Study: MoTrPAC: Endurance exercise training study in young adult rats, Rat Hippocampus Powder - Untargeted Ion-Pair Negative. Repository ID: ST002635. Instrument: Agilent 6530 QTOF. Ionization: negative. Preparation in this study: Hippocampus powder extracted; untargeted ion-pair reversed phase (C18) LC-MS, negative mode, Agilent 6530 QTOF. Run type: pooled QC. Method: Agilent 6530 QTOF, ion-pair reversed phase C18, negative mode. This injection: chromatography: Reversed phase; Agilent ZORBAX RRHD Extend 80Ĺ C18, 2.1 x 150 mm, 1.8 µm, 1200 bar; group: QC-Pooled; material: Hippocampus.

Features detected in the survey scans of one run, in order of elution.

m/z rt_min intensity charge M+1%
1143.578 15.39 1.6e3 1 33
1023.642 15.39 1.4e3 1 78
1160.669 15.39 1.1e3 1 85
710.425 15.39 9.3e2 - -
481.310 15.39 9.2e2 - -
1101.709 15.41 2.1e3 1 65
750.321 15.41 2.1e3 1 31
729.385 15.41 1.7e3 - -
744.371 15.41 1.4e3 - -
610.318 15.41 1.4e3 - -
1169.597 15.41 1.1e3 1 76
680.411 15.41 1.0e3 - -
381.246 15.41 9.0e2 - -
613.288 15.43 3.0e3 1 40
774.566 15.43 2.9e3 1 75
631.495 15.43 2.4e3 1 54
747.343 15.43 2.4e3 1 37
750.317 15.43 2.2e3 1 30
748.551 15.43 1.8e3 - -
1084.620 15.43 1.8e3 1 67
818.202 15.43 1.7e3 - -
698.264 15.43 1.1e3 - -
696.380 15.43 1.1e3 - -
783.242 15.43 1.1e3 - -
832.318 15.43 1.1e3 1 47
920.272 15.43 9.9e2 - -
832.517 15.43 9.4e2 - -
633.352 15.44 3.9e3 1 29
253.217 15.44 3.9e3 1 22
630.377 15.44 2.6e3 1 36
338.195 15.44 1.7e3 - -
335.221 15.44 1.7e3 - -
524.311 15.44 1.5e3 - -
835.295 15.44 1.2e3 - -
868.221 15.44 9.5e2 - -
829.344 15.44 9.1e2 - -
833.520 15.44 8.8e2 - -
417.225 15.44 8.7e2 - -
494.213 15.46 3.2e3 1 29
933.558 15.46 1.9e3 1 63
930.583 15.46 1.5e3 1 47
395.248 15.46 1.5e3 - -
573.241 15.46 1.1e3 - -
576.217 15.46 1.0e3 - -
1049.501 15.46 9.3e2 - -
1178.180 15.48 3.5e3 1 39
655.473 15.48 2.9e3 1 39
491.240 15.48 2.3e3 - -
603.439 15.48 1.8e3 - -
497.188 15.48 1.8e3 - -
762.430 15.48 1.1e3 - -
420.198 15.48 9.6e2 - -
765.384 15.48 9.3e2 - -
769.276 15.49 3.3e3 1 28
854.254 15.49 2.6e3 - -
681.322 15.49 2.6e3 1 26
678.398 15.49 9.9e2 - -
1120.668 15.49 9.4e2 - -
939.230 15.51 2.3e3 1 33
1024.207 15.51 2.0e3 - -
544.281 15.51 1.6e3 1 54
608.320 15.51 1.2e3 - -
521.261 15.53 2.5e3 - -
579.440 15.53 1.8e3 - -
681.372 15.53 1.5e3 - -
725.324 15.53 1.3e3 - -
1194.160 15.53 1.2e3 - -
909.558 15.54 2.7e3 1 44
691.215 15.54 2.0e3 - -
776.193 15.54 1.8e3 - -
738.428 15.54 1.5e3 1 63
654.364 15.54 1.4e3 - -
883.540 15.54 1.4e3 - -
640.169 15.54 1.3e3 - -
861.172 15.54 1.0e3 - -
880.565 15.54 1.0e3 - -
925.540 15.54 8.9e2 1 85
1031.130 15.54 8.9e2 - -
518.286 15.54 8.8e2 - -
555.192 15.56 3.2e3 1 32
796.436 15.56 3.1e3 1 47
558.165 15.56 2.2e3 - -
634.220 15.56 1.9e3 - -
606.238 15.56 1.9e3 1 34
793.460 15.56 1.2e3 1 49
906.581 15.56 1.2e3 - -
881.414 15.56 1.2e3 1 70
762.503 15.56 9.5e2 - -
707.390 15.56 9.5e2 - -
682.387 15.56 8.9e2 - -
799.412 15.58 3.4e3 1 39
558.261 15.58 3.2e3 - -
549.244 15.58 2.8e3 1 45
485.144 15.58 2.6e3 1 35
1040.655 15.58 2.3e3 1 45
801.215 15.58 1.7e3 - -
1037.678 15.58 1.5e3 1 60
538.349 15.58 1.3e3 - -
884.389 15.58 1.3e3 - -
637.194 15.58 1.3e3 - -
643.237 15.58 1.1e3 - -
728.212 15.58 1.0e3 - -
609.277 15.59 3.9e3 1 33
470.258 15.59 3.3e3 1 44
716.236 15.59 2.6e3 - -
407.257 15.59 1.8e3 - -
886.194 15.59 1.4e3 - -
972.866 15.59 1.2e3 1 45
1141.123 15.59 1.2e3 - -
971.171 15.59 1.2e3 - -
726.392 15.59 1.1e3 - -
1049.840 15.59 1.1e3 1 60
782.567 15.59 1.0e3 - -
930.501 15.59 1.0e3 - -
1056.149 15.59 9.8e2 - -
511.304 15.61 3.3e3 1 34
468.242 15.61 2.6e3 - -
390.267 15.61 2.0e3 - -
474.191 15.61 1.8e3 - -
736.404 15.61 1.3e3 - -
312.172 15.61 1.3e3 - -
971.866 15.61 1.1e3 - -
723.381 15.61 9.2e2 - -
788.521 15.63 3.6e3 1 66
601.418 15.63 3.3e3 1 51
874.509 15.63 1.5e3 - -
869.564 15.63 1.1e3 - -
812.585 15.63 1.0e3 - -
708.405 15.63 8.8e2 - -
561.357 15.63 8.6e2 - -
571.335 15.64 3.0e3 1 55
690.431 15.64 1.9e3 - -
1117.543 15.64 1.6e3 1 47
541.328 15.64 1.2e3 - -
687.458 15.64 1.2e3 - -
595.319 15.64 1.1e3 - -
842.488 15.64 8.5e2 - -
925.605 15.66 2.5e3 1 53
1032.565 15.66 2.0e3 - -
581.453 15.66 1.8e3 - -
626.308 15.66 1.8e3 - -
629.282 15.66 1.4e3 - -
650.366 15.66 1.1e3 - -
361.236 15.68 3.6e3 1 25
443.240 15.68 1.3e3 - -
923.526 15.68 1.3e3 1 62
402.299 15.68 1.2e3 - -
699.387 15.68 8.7e2 - -
433.275 15.69 2.7e3 - -
568.355 15.69 2.0e3 - -
711.284 15.69 1.4e3 - -
449.188 15.69 1.3e3 - -
1143.121 15.69 1.3e3 - -
537.319 15.69 1.2e3 - -
714.261 15.69 1.1e3 - -
826.273 15.69 9.7e2 - -
948.585 15.69 9.1e2 - -
567.342 15.71 2.6e3 - -
564.366 15.71 2.4e3 1 31
634.339 15.71 2.4e3 1 56
329.248 15.73 1.7e3 - -
719.314 15.73 1.0e3 - -
496.317 15.73 9.0e2 - -
898.507 15.74 1.2e3 - -
543.341 15.76 3.6e3 1 40
480.310 15.76 3.5e3 1 30
540.367 15.76 2.1e3 - -
627.433 15.76 1.6e3 - -
621.334 15.76 9.6e2 - -
805.440 15.78 1.9e3 - -
952.402 15.78 1.6e3 1 49
914.501 15.78 8.5e2 - -
840.283 15.79 2.9e3 - -
670.330 15.79 2.8e3 1 38
925.260 15.79 2.2e3 - -
947.524 15.79 9.8e2 1 55
965.528 15.79 8.5e2 1 71
750.071 15.81 9.7e2 - -
112.986 15.83 1.0e3 - -
732.616 15.83 1.0e3 - -
842.482 15.83 9.0e2 1 51
389.297 15.84 4.0e3 - -
569.357 15.84 3.5e3 - -
610.371 15.84 1.4e3 - -
596.358 15.84 1.4e3 1 60
1054.345 15.84 1.2e3 - -
330.252 15.84 9.9e2 - -
1032.369 15.86 1.4e3 1 41
414.226 15.86 1.0e3 - -
932.528 15.86 9.8e2 - -
806.615 15.86 9.7e2 - -
596.353 15.88 1.3e3 - -
992.508 15.88 9.1e2 - -
401.899 15.89 2.3e3 - -
570.355 15.89 1.3e3 - -
878.504 15.89 9.2e2 - -
1083.721 15.89 9.0e2 - -
715.414 15.91 2.4e3 1 60
701.398 15.91 1.5e3 - -
566.381 15.91 1.5e3 - -
